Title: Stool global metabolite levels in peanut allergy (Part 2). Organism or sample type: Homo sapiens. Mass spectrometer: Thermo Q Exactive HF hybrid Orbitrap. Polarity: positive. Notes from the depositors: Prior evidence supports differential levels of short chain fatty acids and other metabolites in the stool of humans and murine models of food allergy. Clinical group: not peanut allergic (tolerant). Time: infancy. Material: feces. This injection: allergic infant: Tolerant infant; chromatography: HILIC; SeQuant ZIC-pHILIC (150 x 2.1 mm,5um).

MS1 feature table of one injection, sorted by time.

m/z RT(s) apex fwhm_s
204.0870 583 2.6e6 13
317.0854 583 7.3e5 18
180.0692 585 4.7e6 12
134.0815 585 2.4e6 12
244.1294 585 1.9e6 12
103.1235 585 1.5e6 25
190.1438 586 2.2e7 15
235.1797 586 1.1e6 53
190.1077 589 5.7e6 11
146.0854 589 7.9e5 5
148.0967 591 1.8e6 14
162.1125 594 2.9e7 15
146.1494 594 2.1e6 9
148.0426 596 2.0e7 17
160.1333 596 1.4e7 15
203.1029 596 3.7e6 17
233.1140 597 6.8e5 16
146.1177 598 5.7e8 17
146.0860 600 2.4e6 10
147.1153 600 1.1e6 14
146.1504 601 2.0e6 7
190.1443 601 9.1e5 7
231.1459 601 8.7e5 18
166.0533 602 5.9e7 14
175.1078 602 4.7e7 15
188.0355 602 2.5e6 12
149.0269 602 7.8e5 13
146.0850 604 1.6e6 4
197.0902 604 1.2e6 12
231.1441 604 7.5e5 17
176.0920 607 1.2e6 22
204.0869 609 3.1e7 14
104.0712 612 1.0e8 17
246.1806 614 7.8e5 15
203.1393 618 1.1e7 18
140.0344 618 3.9e6 20
246.1818 618 7.9e5 15
130.1594 622 1.4e6 28
147.0767 622 1.4e6 12
132.1022 623 3.2e6 61
